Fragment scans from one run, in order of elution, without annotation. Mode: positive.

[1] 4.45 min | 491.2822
tall, >33%:
419.261	491.281
medium, 8-33%:
420.263
short, <8%:
105.070	145.063	147.114	217.081	255.168	330.205	351.184	352.184	367.130	419.317	421.265	433.276	447.274	475.314	489.297

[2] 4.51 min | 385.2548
tall, >33%:
385.254
medium, 8-33%:
157.098	383.239	383.286
short, <8%:
105.069	107.083	133.062	133.101	143.087	149.129	165.132	167.086	209.125	231.111	283.113	341.235	352.091	353.245

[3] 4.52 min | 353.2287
tall, >33%:
353.227
medium, 8-33%:
145.099	159.116	351.214
short, <8%:
93.079	97.059	120.081	124.077	133.097	147.043	149.129	185.132	187.154	201.023	216.057	223.130	232.146	237.163

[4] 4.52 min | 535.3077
tall, >33%:
463.287	535.308
medium, 8-33%:
142.938	464.290	533.339
short, <8%:
123.115	133.105	137.060	143.084	144.945	157.100	162.050	199.149	206.115	451.337	465.293	532.204	533.375

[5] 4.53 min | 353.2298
tall, >33%:
353.229
medium, 8-33%:
180.100	351.213
short, <8%:
107.047	107.086	109.079	109.100	121.065	147.116	149.093	161.104	187.149	194.095	205.122	224.999	235.075	309.189	351.147

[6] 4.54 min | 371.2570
tall, >33%:
105.069	109.101	133.104	145.099	147.119	159.118	173.130	183.115	187.150	196.125	197.133	199.146	255.171	261.183	353.244	354.245	355.263	371.256

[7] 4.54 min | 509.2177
tall, >33%:
184.073	411.250	429.258
medium, 8-33%:
412.250	430.267
short, <8%:
86.095	104.107	105.070	124.999	166.060	198.086	202.086	221.130	363.154	413.253	431.218	466.193	507.325

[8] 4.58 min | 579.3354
tall, >33%:
507.314	579.335
medium, 8-33%:
508.319	577.338
short, <8%:
86.097	180.098	197.127	199.112	214.089	308.161	371.106	417.155	449.276	471.197	497.280	498.307	503.252	509.333

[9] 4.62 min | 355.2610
tall, >33%:
105.071	119.085	145.100	157.101	159.116	185.132	213.163	353.229	355.260
medium, 8-33%:
91.055	133.100	147.118	161.131	173.131	183.113	199.148	254.205	261.185

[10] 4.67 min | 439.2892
tall, >33%:
131.070	137.060	145.028	308.068	351.085
medium, 8-33%:
93.068	103.075	133.026	147.119	177.054	178.057	187.042	247.127	250.143	267.170	273.119	309.076	437.296

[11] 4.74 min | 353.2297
tall, >33%:
353.230
medium, 8-33%:
93.070	109.101	157.102	159.118	179.070	183.111	211.058	229.072	269.104	305.123	351.179	351.215
short, <8%:
95.050	147.115	261.178	313.066	333.179

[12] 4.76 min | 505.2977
tall, >33%:
433.275	505.298
medium, 8-33%:
434.282
short, <8%:
86.099	109.102	120.092	145.098	161.132	173.136	177.051	199.147	211.145	235.146	271.129	363.179	447.285	502.294	503.331

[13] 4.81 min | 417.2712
tall, >33%:
417.273
medium, 8-33%:
109.099	132.011	199.145	230.118	294.106	313.151	383.078	389.216	399.257	401.087
short, <8%:
131.088	177.057	187.080	214.128	305.238	369.192	384.079

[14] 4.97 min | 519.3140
tall, >33%:
447.292	519.313
medium, 8-33%:
215.117	448.294
short, <8%:
144.080	158.083	169.133	171.093	181.096	197.126	199.086	200.141	227.152	279.169	284.176	328.201	449.295	517.344

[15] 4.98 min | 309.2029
tall, >33%:
105.069	145.100	206.112	309.202
medium, 8-33%:
83.087	83.918	97.100	99.979	107.088	117.070	119.088	131.088	141.060	147.116	175.148	203.111	211.064	225.127

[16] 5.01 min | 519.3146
tall, >33%:
447.293	519.314
medium, 8-33%:
448.296
short, <8%:
389.249	449.298	517.349

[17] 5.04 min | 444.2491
tall, >33%:
138.091	251.174
medium, 8-33%:
122.061	139.095	140.106	207.148	235.143	252.177	279.167	444.248
short, <8%:
120.079	122.097	124.076	179.152	223.177	233.164	253.190	400.225

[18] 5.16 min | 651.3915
tall, >33%:
337.234	651.392
medium, 8-33%:
177.053	319.219	335.219	338.239	469.259	487.269	488.270	567.213	579.366	585.240
short, <8%:
189.094	233.168	317.199	381.297	434.180	649.463

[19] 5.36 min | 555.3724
tall, >33%:
103.075	131.070	277.090	455.316
medium, 8-33%:
105.070	107.084	120.080	142.937	149.098	171.115	173.131	189.132	213.161	265.146	339.268	437.294	456.313	545.206

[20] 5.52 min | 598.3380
tall, >33%:
162.055	190.050	208.060
medium, 8-33%:
146.060	163.058
short, <8%:
86.099	105.071	134.060	135.115	144.047	147.118	175.113	180.101	191.052	209.063	355.263	356.260	595.343

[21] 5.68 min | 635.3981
tall, >33%:
635.398
medium, 8-33%:
563.376
short, <8%:
135.112	244.046	246.037	247.042	323.261	325.236	333.201	335.219	337.235	358.279	441.261	443.259	447.290	505.334	564.380	565.383

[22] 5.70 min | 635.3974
tall, >33%:
635.397
medium, 8-33%:
563.376	564.381
short, <8%:
279.158	309.256	325.233	337.232	355.259	373.268	413.263	429.232	447.244	447.298	465.242	505.334	565.382	633.317	633.383

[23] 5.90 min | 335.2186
tall, >33%:
335.217
medium, 8-33%:
93.070	95.056	105.072	119.083	123.086	134.015	135.076	141.059	145.105	151.077	152.079	157.099	159.116	193.053	211.127	224.034	253.206

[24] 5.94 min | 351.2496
tall, >33%:
159.115	184.007	230.011	248.023	266.034	351.249
medium, 8-33%:
91.054	135.116	141.067	149.098	149.136	186.021	204.034	222.039	225.089	229.079	323.192	335.186

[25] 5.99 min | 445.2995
tall, >33%:
445.301
short, <8%:
107.084	109.102	133.101	135.076	145.098	151.076	153.101	159.116	174.128	216.101	229.155	235.106	287.196	306.278	307.282	410.258	443.239

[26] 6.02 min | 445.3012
tall, >33%:
445.302
short, <8%:
93.072	97.104	113.099	135.082	149.096	153.099	157.102	159.119	174.128	175.114	191.105	215.177	287.203	413.232	417.272	443.242	443.361

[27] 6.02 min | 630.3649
tall, >33%:
227.154	261.139	374.223	402.217
medium, 8-33%:
144.083	158.080	169.074	200.142	229.151	239.127	262.141	289.135	357.276	375.223	376.226	403.221	515.301
short, <8%:
159.078

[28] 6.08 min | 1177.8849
tall, >33%:
357.279
medium, 8-33%:
358.282	375.289	785.594
short, <8%:
339.267	355.260	359.285	373.273	376.291	767.583	786.593

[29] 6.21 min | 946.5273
tall, >33%:
192.067	229.153	263.137	287.172	315.171	412.220	428.255	462.237	463.242	525.303	541.339	569.337	577.299	578.305	604.321	716.404	831.464
medium, 8-33%:
410.240

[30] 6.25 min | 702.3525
tall, >33%:
702.356
medium, 8-33%:
335.132
short, <8%:
184.046	275.199	276.196	281.095	295.227	340.098	347.094	357.277	359.173	359.659	487.216	498.160	539.317	540.321	620.294	684.342

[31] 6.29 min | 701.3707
tall, >33%:
701.368
medium, 8-33%:
79.060	125.095	135.117	190.158	277.215	293.211	294.209	326.140	335.137	355.266	358.274	413.268	415.279	431.240	539.318	644.011	699.486

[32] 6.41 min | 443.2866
tall, >33%:
443.286
medium, 8-33%:
121.101	123.116	135.078	149.098	151.077	212.153	235.102	262.106	281.158	424.212	425.276
short, <8%:
124.076	135.118	151.101	153.098	181.097	427.280

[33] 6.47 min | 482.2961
tall, >33%:
308.294	309.297	482.297
medium, 8-33%:
149.099	189.124	349.164	446.283	446.785	463.279	479.278
short, <8%:
114.948	277.216	337.197	340.153	351.179	363.799	437.258	466.231

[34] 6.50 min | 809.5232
tall, >33%:
809.523
short, <8%:
103.074	119.094	335.219	351.250	353.195	385.228	403.199	409.224	414.151	481.208	539.766	670.352	737.501	738.307	738.505	739.500	807.583

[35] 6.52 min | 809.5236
tall, >33%:
809.524
short, <8%:
122.059	155.020	270.155	335.186	351.249	352.258	403.187	405.184	413.197	479.277	519.296	564.428	663.904	714.084	737.501	737.602	738.508

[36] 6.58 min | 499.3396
tall, >33%:
497.322	499.339
medium, 8-33%:
184.073	479.312	481.323	496.304
short, <8%:
96.092	195.010	217.081	285.079	291.149	304.872	333.236	354.210	367.220	396.258	396.338	481.260

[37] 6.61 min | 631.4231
tall, >33%:
317.178	335.188	353.200
medium, 8-33%:
230.041	318.183	336.194	354.202	427.282
short, <8%:
135.116	230.081	279.228	319.221	333.171	334.374	337.191	351.187	355.192	629.368

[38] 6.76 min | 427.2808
tall, >33%:
425.265	427.280
short, <8%:
107.087	133.097	151.077	159.115	161.135	337.203

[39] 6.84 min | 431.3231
tall, >33%:
431.322
medium, 8-33%:
95.089	99.057	109.064	133.101	135.081	147.114	156.081	159.119	163.148	177.122	180.058	231.166	271.202	315.189	325.107	413.331	428.289

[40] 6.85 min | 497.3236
tall, >33%:
497.323
medium, 8-33%:
495.308
short, <8%:
121.103	125.097	135.079	177.098	194.160	248.067	249.192	284.998	317.209	327.183	337.203	427.282	428.278	466.338	479.309	480.308

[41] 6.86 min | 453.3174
tall, >33%:
93.001	115.036	144.111	147.117	149.094	149.117	165.084	167.113	235.158	247.172	266.028	273.169	285.213	317.242	337.211	338.201	355.216	357.856

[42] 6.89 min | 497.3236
tall, >33%:
497.323
medium, 8-33%:
105.073	107.088	159.114	177.127	200.088	241.097	253.149	331.255	404.854	431.201	431.271	442.862	477.302	477.338	481.354	495.303	495.334

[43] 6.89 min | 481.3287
tall, >33%:
481.328
medium, 8-33%:
107.088	397.262
short, <8%:
165.091	166.094	184.070	240.112	251.101	267.209	286.171	308.293	309.304	333.174	369.194	394.853	407.330	463.314	464.324

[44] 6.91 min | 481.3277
tall, >33%:
481.326
short, <8%:
83.086	86.095	87.048	149.099	151.114	160.146	163.120	184.071	247.084	292.898	308.292	310.309	315.221	329.209	333.175	343.219	450.294

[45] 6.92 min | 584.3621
tall, >33%:
548.352	584.364
medium, 8-33%:
96.026	131.072	149.146	151.117	161.146	194.099	201.097	211.110	332.660	407.940	490.829	519.330	537.348	548.860	549.349	581.361

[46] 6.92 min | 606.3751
tall, >33%:
570.365	606.374
medium, 8-33%:
93.072	134.110	209.084	227.175	230.112	274.100	327.180	335.123	351.256	355.217	444.843	536.201	545.335	570.866	571.362	571.394

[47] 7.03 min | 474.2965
tall, >33%:
438.283	474.294
medium, 8-33%:
131.083	149.092	159.119	174.087	261.038	271.085	316.901	327.179	353.198	355.123	385.226	429.284	432.304	438.792	439.285	467.240

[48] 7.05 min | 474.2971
tall, >33%:
438.285	438.787	474.295
medium, 8-33%:
107.084	121.100	143.080	165.089	166.097	188.149	249.180	312.058	319.191	319.232	341.204	414.369	416.275	435.319	439.293

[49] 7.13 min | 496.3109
tall, >33%:
496.312
medium, 8-33%:
131.073	135.118	189.075	200.139	309.178	341.217	351.860	357.226	390.347	405.771	413.229	427.280	429.309	455.350	460.806	467.308	467.810

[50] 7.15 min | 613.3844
tall, >33%:
577.373	577.877	613.384
medium, 8-33%:
131.076	187.136	214.046	239.104	261.183	301.141	303.191	311.226	338.209	341.202	470.094	573.099	575.333	577.304	578.097

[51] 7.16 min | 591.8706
tall, >33%:
555.358	555.866	591.873
medium, 8-33%:
151.034	155.010	160.066	259.108	259.134	271.202	277.212	301.146	311.170	313.215	325.201	415.293	494.820	500.919	556.367

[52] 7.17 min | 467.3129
tall, >33%:
467.313
medium, 8-33%:
317.244
short, <8%:
149.096	165.091	177.098	189.124	266.196	276.065	299.943	321.211	357.228	369.216	393.191	411.206	429.298	430.293	464.299	465.307

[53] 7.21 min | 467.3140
tall, >33%:
467.313
medium, 8-33%:
149.098	317.246	429.292
short, <8%:
99.083	126.938	150.105	151.076	164.923	233.153	252.145	256.138	318.249	339.219	371.296	372.013	464.296	465.296

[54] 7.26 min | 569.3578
tall, >33%:
569.357
medium, 8-33%:
301.138	533.345	540.354
short, <8%:
81.038	117.096	125.031	135.086	155.940	191.100	262.921	265.224	267.131	302.146	340.729	438.181	533.852	540.860

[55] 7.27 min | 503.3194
tall, >33%:
467.308	503.318
medium, 8-33%:
467.805	468.309
short, <8%:
174.090	175.132	177.003	194.111	201.097	216.075	219.953	318.769	330.376	373.229	378.204	467.688	468.813	501.348

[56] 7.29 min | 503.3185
tall, >33%:
467.306	467.805	503.318
medium, 8-33%:
109.100	137.094	139.112	153.071	159.114	160.055	163.192	197.084	198.018	201.093	344.899	351.188	438.283	451.666	500.385

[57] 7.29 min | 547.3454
tall, >33%:
547.345
short, <8%:
103.042	107.088	147.129	236.074	274.907	278.097	278.219	291.146	334.861	375.194	393.002	408.265	442.833	458.813	507.213	545.340	545.375

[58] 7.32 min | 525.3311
tall, >33%:
525.330
medium, 8-33%:
233.153	242.163	302.088	359.867	405.210	455.335	481.364	482.369	496.327
short, <8%:
103.078	117.092	135.118	301.911	324.932	418.259	461.201	483.373

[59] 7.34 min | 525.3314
tall, >33%:
525.332
medium, 8-33%:
481.362	482.365	496.332
short, <8%:
166.089	174.077	241.177	283.145	301.884	327.190	363.989	476.100	483.368	484.701	497.317	504.355	505.333	517.408

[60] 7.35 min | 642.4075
tall, >33%:
606.393	642.402
medium, 8-33%:
122.074	123.047	131.071	242.927	253.914	319.223	320.251	343.226	346.267	352.173	446.682	453.802	550.706	606.894	639.489	640.411

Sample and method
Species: Mus musculus
MS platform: maXis
Study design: Fecal metabolomics of young male mice given human milk oligosaccharides or related oligosaccharides (2FL, 3SL, 6SL, GOS, pooled HMO) in drinking water. Feces were sampled before, during and after treatment to follow the metabolic effect over time.
Treatment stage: Post-treatment
Method: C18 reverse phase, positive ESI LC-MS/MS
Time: day after treatment: d14
Treatment: drinking water only (control)
Material: feces
Tags: Metabolomics
